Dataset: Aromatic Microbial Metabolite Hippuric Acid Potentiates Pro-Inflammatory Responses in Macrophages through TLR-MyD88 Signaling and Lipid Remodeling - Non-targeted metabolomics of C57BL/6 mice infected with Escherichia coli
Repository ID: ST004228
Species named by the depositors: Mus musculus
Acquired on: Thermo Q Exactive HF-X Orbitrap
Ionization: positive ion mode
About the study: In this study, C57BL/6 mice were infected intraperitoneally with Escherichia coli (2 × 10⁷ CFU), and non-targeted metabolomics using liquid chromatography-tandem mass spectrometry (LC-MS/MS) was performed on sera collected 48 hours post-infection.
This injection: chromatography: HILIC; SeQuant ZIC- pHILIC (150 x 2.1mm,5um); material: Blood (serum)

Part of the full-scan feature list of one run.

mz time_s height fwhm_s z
630.811 949 1.9e5 7 -
250.052 949 1.5e5 10 -
126.053 949 1.5e5 9 -
114.094 949 1.3e5 12 -
157.086 949 1.2e5 11 -
202.069 949 1.1e5 10 -
165.088 950 4.1e6 20 -
506.810 950 2.7e5 5 -
126.028 950 2.4e5 16 -
185.128 950 1.6e5 14 -
590.792 950 1.6e5 6 -
622.811 951 1.7e5 6 -
600.830 951 1.5e5 6 -
516.821 951 1.0e5 5 -
104.107 952 4.2e5 11 -
261.121 952 3.3e5 39 -
472.829 952 2.0e5 6 -
216.067 953 3.9e5 39 -
647.839 953 1.4e5 9 -
239.980 953 1.3e5 17 -
257.949 953 1.2e5 19 -
106.972 954 3.4e6 5 -
644.793 954 1.3e5 10 -
144.064 955 1.5e5 12 -
105.070 955 1.2e5 16 -
261.962 958 5.4e5 31 -
159.102 958 1.4e5 40 -
128.942 959 1.1e6 4 -
256.059 959 4.3e5 17 -
166.975 959 3.8e5 22 -
234.911 959 3.2e5 4 -
252.026 959 1.9e5 22 -
251.001 959 1.4e5 210 -
222.940 959 1.3e5 17 -
144.139 959 1.2e5 46 -
244.922 959 1.1e5 8 -
173.079 960 1.4e6 25 -
560.811 960 3.3e5 14 -
300.646 960 2.7e5 28 -
684.812 960 2.5e5 17 -
498.810 961 2.4e5 16 -
177.091 961 2.3e5 22 -
129.381 962 3.7e5 11 -
171.100 962 3.5e5 16 -
128.529 962 3.2e5 9 -
747.831 962 2.8e5 6 -
136.074 962 2.3e5 19 -
199.957 962 1.6e5 24 -
170.951 963 9.6e5 17 -
104.009 963 7.1e5 19 -
234.911 963 7.0e5 6 -
663.849 963 5.4e5 17 -
230.947 963 4.5e5 16 -
326.900 963 4.4e5 22 -
696.822 963 4.2e5 12 -
261.131 963 2.9e5 19 -
202.925 963 2.7e5 31 -
538.829 963 2.5e5 26 -
64.019 963 2.4e5 17 -
382.905 963 1.8e5 16 -
64.018 963 1.7e5 10 -
622.359 963 1.6e5 13 -
233.079 963 1.5e5 27 -
79.724 963 1.4e5 10 -
571.851 963 1.4e5 15 -
174.083 963 1.3e5 12 -
157.084 964 2.4e6 20 1
636.794 964 1.2e6 15 -
643.839 964 6.0e5 12 -
274.902 964 5.3e5 8 -
335.126 964 4.6e5 21 -
738.813 964 4.6e5 13 -
612.839 964 4.4e5 10 -
581.839 964 4.0e5 15 -
605.794 964 3.9e5 13 -
420.868 964 3.8e5 16 -
537.875 964 2.9e5 16 -
454.846 964 2.9e5 17 -
102.975 964 2.6e5 7 -
236.073 964 2.5e5 39 -
476.828 964 2.3e5 28 -
95.217 964 2.3e5 12 -
234.947 964 2.2e5 12 -
95.218 964 2.0e5 13 -
371.883 964 1.7e5 13 -
204.160 964 1.7e5 10 -
316.189 964 1.6e5 26 -
314.903 965 1.4e6 15 -
212.033 965 1.1e6 21 -
676.812 965 8.6e5 15 -
698.794 965 7.5e5 12 -
348.882 965 7.5e5 20 -
393.865 965 7.3e5 11 -
370.864 965 6.9e5 18 -
435.856 965 6.7e5 15 -
579.866 965 6.6e5 13 -
68.727 965 6.4e5 15 -
559.857 965 5.7e5 11 -
494.865 965 5.5e5 18 -
68.727 965 5.2e5 16 -
382.879 965 4.7e5 13 -
466.843 965 4.7e5 17 -
528.857 965 4.2e5 13 -
466.856 965 3.9e5 15 -
519.839 965 3.7e5 16 -
698.769 965 3.7e5 13 -
413.874 965 3.6e5 15 -
85.219 965 3.4e5 15 -
282.910 965 2.9e5 25 -
665.821 965 2.8e5 19 -
583.812 965 2.6e5 6 -
666.775 965 2.2e5 29 -
309.204 965 2.1e5 19 -
707.813 965 2.1e5 13 -
538.803 965 2.0e5 16 -
74.228 965 2.0e5 13 -
645.812 965 1.9e5 8 -
156.139 965 1.9e5 29 -
625.790 965 1.7e5 18 -
111.711 965 1.5e5 6 -
526.884 967 5.2e6 15 1
264.899 967 5.1e6 24 -
402.883 967 5.1e6 15 1
424.865 967 4.7e6 13 1
486.865 967 3.1e6 15 1
464.884 967 2.7e6 15 -
632.849 967 2.4e6 12 1
442.902 967 2.2e6 15 1
570.848 967 2.0e6 15 -
508.848 967 1.9e6 15 -
530.830 967 1.9e6 13 -
610.867 967 1.7e6 13 -
358.893 967 1.5e6 13 -
716.831 967 1.5e6 13 -
694.849 967 1.1e6 12 -
601.848 967 8.3e5 11 -
590.857 967 7.2e5 8 -
541.821 967 6.2e5 13 -
720.776 967 5.8e5 9 -
410.882 967 5.5e5 25 -
497.856 967 4.9e5 8 -
360.879 967 4.8e5 9 -
685.831 967 4.3e5 16 -
623.830 967 3.5e5 15 -
179.066 967 3.0e5 18 -
203.224 967 3.0e5 35 -
634.821 967 2.9e5 18 -
550.839 967 2.9e5 10 -
298.923 967 2.9e5 17 -
717.332 967 2.5e5 8 -
455.865 967 2.4e5 15 -
190.144 967 2.0e5 10 -
74.229 967 1.7e5 12 -
54.092 967 1.5e5 9 -
667.794 967 1.4e5 12 -
252.929 968 4.9e6 15 -
286.881 968 3.0e6 24 -
548.866 968 2.3e6 15 1
326.874 968 1.8e6 21 -
592.804 968 1.7e6 15 -
392.846 968 1.5e6 19 -
654.831 968 1.3e6 12 -
592.830 968 1.3e6 13 -
658.776 968 1.1e6 13 -
614.812 968 1.1e6 15 -
147.998 968 8.9e5 20 -
58.729 968 8.2e5 17 -
58.729 968 7.1e5 16 -
354.896 968 6.0e5 13 -
705.840 968 4.4e5 17 2
578.847 968 4.1e5 12 -
539.848 968 4.1e5 11 -
499.829 968 3.8e5 12 -
413.861 968 3.7e5 12 -
398.886 968 3.5e5 13 -
169.980 968 3.2e5 16 -
516.847 968 3.2e5 19 -
245.079 968 3.0e5 20 -
85.220 968 2.9e5 15 -
561.830 968 2.4e5 20 -
475.875 968 2.3e5 8 -
68.733 968 1.8e5 12 -
215.126 968 1.6e5 21 -
68.734 968 1.6e5 12 -
128.966 969 1.5e6 11 -
128.958 969 9.9e5 10 -
381.878 969 7.8e5 15 -
621.857 969 7.6e5 15 -
674.840 969 7.5e5 11 -
432.838 969 7.3e5 20 -
301.141 969 4.3e5 27 -
239.162 969 3.9e5 17 -
517.866 969 3.5e5 15 -
727.822 969 3.4e5 16 -
202.922 969 1.9e5 22 -
164.930 969 1.8e5 18 -
273.168 969 1.5e5 10 -
239.089 970 9.9e5 24 -
234.925 970 5.3e5 8 -
297.922 970 5.2e5 15 -
506.875 970 3.9e5 10 -
381.904 970 3.8e5 15 -
274.918 970 3.2e5 17 -
213.940 970 1.6e5 18 -
644.793 970 1.6e5 9 -
105.070 970 1.6e5 72 -
216.168 970 1.4e5 51 -
234.078 971 4.7e6 35 1
432.864 971 3.3e5 19 -
444.874 971 2.8e5 6 -
190.954 971 2.6e5 9 -
186.957 971 2.1e5 10 -
274.924 971 2.0e5 15 -
168.939 971 1.7e5 17 -
582.793 971 1.4e5 7 -
128.957 972 2.8e6 8 -
128.967 972 7.5e5 4 -
168.950 972 6.8e5 18 -
304.892 972 2.9e5 16 -
168.965 972 1.5e5 7 -
174.161 972 1.1e5 20 -
194.085 973 2.1e6 15 -
128.966 973 1.1e6 11 -
128.959 973 5.3e5 10 -
283.944 973 2.7e5 28 -
185.117 973 2.1e5 19 -
334.875 974 4.0e5 13 -
199.957 974 1.1e5 18 -
124.097 976 3.3e6 4 -
356.856 976 1.0e6 13 -
128.942 976 7.3e5 7 -
228.910 976 2.9e5 11 -
502.814 976 2.8e5 12 -
224.913 976 2.7e5 12 -
396.875 976 2.2e5 14 -
257.949 976 1.5e5 20 -
286.959 976 1.0e5 12 -
250.892 977 2.6e6 12 -
290.885 977 1.7e6 13 -
312.893 977 4.3e5 12 -
290.911 977 3.5e5 12 -
374.893 977 2.1e5 10 -
542.858 977 1.5e5 12 -
184.920 978 3.4e6 11 -
79.021 978 1.5e6 15 -
228.007 978 1.8e5 17 -
418.857 978 1.1e5 8 -
186.919 979 2.6e5 12 -
252.890 979 1.9e5 15 -
130.095 979 1.1e5 8 -
78.956 980 4.0e6 8 -
396.849 980 7.4e5 13 -
462.821 980 5.1e5 12 -
568.785 980 2.5e5 11 -
268.903 980 1.6e5 10 -
79.990 981 1.6e6 7 -
80.954 981 3.1e5 15 -
448.813 981 1.6e5 8 -
351.100 981 1.6e5 19 -
518.788 981 1.2e5 8 -
122.946 982 5.2e5 12 -
212.089 982 2.5e5 15 -
478.795 982 2.0e5 9 -
306.859 983 4.7e5 11 -
412.823 983 3.1e5 9 -
408.820 983 2.2e5 9 -
266.866 985 6.8e5 14 -
302.855 985 4.7e5 14 -
372.831 985 3.8e5 10 -
212.090 985 3.1e5 11 -
342.848 985 3.0e5 11 -
176.967 985 2.2e5 18 -
424.794 985 2.0e5 7 -
462.846 985 1.6e5 11 -
426.856 985 1.3e5 15 -
280.873 986 8.8e5 24 -
200.894 986 6.5e5 16 -
243.981 986 3.8e5 12 -
388.805 986 1.7e5 12 -
328.867 986 1.4e5 15 -
440.768 986 1.3e5 12 -
464.787 986 1.2e5 6 -
268.864 986 1.1e5 10 -
516.776 986 1.1e5 14 -
194.085 987 4.9e6 14 -
160.902 987 3.2e6 15 -
162.900 987 4.0e5 17 -
232.041 987 3.5e5 19 -
358.822 987 2.8e5 12 -
81.988 987 1.8e5 22 -
317.115 987 1.5e5 18 -
428.797 987 1.4e5 10 -
94.930 988 2.8e6 14 -
79.990 988 1.7e6 14 -
318.829 988 4.5e5 15 -
282.840 988 3.9e5 11 -
322.833 988 3.1e5 11 -
198.923 988 2.3e5 11 -
374.796 988 2.0e5 11 -
288.007 988 1.4e5 12 -
157.086 988 1.4e5 24 -
404.779 988 1.3e5 8 -
322.859 988 1.0e5 8 -
176.876 989 9.1e5 10 -
96.928 989 4.2e5 12 -
216.868 989 2.4e5 10 -
216.926 989 1.8e5 22 -
390.770 989 1.2e5 7 -
458.804 989 1.2e5 8 -
456.742 989 1.1e5 9 -
284.838 989 1.1e5 8 -
314.819 989 1.0e5 7 -
194.085 990 5.2e6 5 -
59.061 990 2.1e6 20 -
61.040 990 1.4e6 21 -
312.821 990 4.8e5 10 -
334.803 990 3.1e5 11 -
178.874 990 2.0e5 10 -
298.814 990 1.9e5 9 -
442.830 990 1.4e5 14 -
260.890 990 1.2e5 22 -
306.885 990 1.1e5 12 -
195.138 990 1.1e5 97 -
101.060 991 9.9e5 121 -
138.920 991 2.4e5 14 -
338.807 991 1.3e5 10 -
214.928 992 3.0e6 20 -
296.847 992 8.0e5 16 -
450.830 992 4.4e5 14 -
290.839 992 3.1e5 10 -
494.794 992 2.7e5 17 -
510.768 992 2.4e5 9 -
488.786 992 2.1e5 11 -
254.882 992 1.7e5 10 -
466.804 992 1.4e5 8 -
142.027 992 1.4e5 10 -
298.846 992 1.3e5 12 -
526.742 992 1.2e5 6 -
124.097 994 3.8e6 24 -
274.865 994 1.0e6 14 -
252.883 994 9.7e5 14 -
472.812 994 3.8e5 15 -
276.864 994 1.6e5 17 -
670.758 994 1.2e5 9 -
236.910 995 2.2e6 23 -
428.848 995 2.5e5 12 -
258.892 996 1.1e6 26 -
238.908 996 1.7e5 19 -
173.081 997 1.4e6 61 -
209.069 997 2.2e5 15 -
648.776 997 1.5e5 9 -
626.794 997 1.3e5 14 -
412.874 998 8.9e5 15 -
456.838 998 4.7e5 19 -
390.892 998 3.4e5 14 -
610.821 998 2.6e5 12 -
654.784 998 1.5e5 10 -
219.196 998 1.3e5 104 -
144.102 998 1.2e5 80 -
434.856 999 7.3e5 14 -
478.820 999 2.7e5 11 -
170.097 999 1.1e5 25 -
152.129 1000 4.4e6 45 -
171.113 1000 4.2e6 20 -
61.040 1000 1.5e6 11 -
277.096 1000 4.6e5 23 -
588.839 1000 2.5e5 12 -
632.802 1000 2.5e5 9 -
217.108 1002 4.9e6 56 -
462.846 1002 1.9e5 19 -
172.134 1003 2.3e6 27 -
195.123 1004 8.4e5 54 -
212.090 1004 4.7e5 24 -
193.993 1004 1.5e5 14 -
193.159 1004 1.1e5 45 -
320.895 1004 1.1e5 15 -
97.029 1004 1.1e5 43 -
145.123 1004 1.0e5 9 -
220.936 1005 3.1e6 44 -
594.846 1005 4.7e5 40 -
202.925 1005 1.2e5 19 -
91.055 1006 1.9e6 14 -
638.810 1006 1.1e5 19 -
59.061 1007 2.0e6 12 -
61.040 1007 1.7e6 10 -
242.918 1007 1.3e6 28 -
440.864 1007 5.2e5 27 -
298.913 1007 2.0e5 42 -
180.066 1007 1.2e5 10 -
146.082 1007 1.2e5 41 -
418.882 1008 1.1e6 31 -
119.086 1008 4.4e5 165 -
616.828 1008 2.4e5 25 -
228.196 1008 1.8e5 113 -
261.122 1008 1.8e5 22 -
157.086 1008 1.1e5 16 -
79.021 1010 1.7e6 61 -
110.105 1010 1.1e5 67 -
572.864 1011 9.1e5 68 -
204.160 1011 1.3e5 168 -
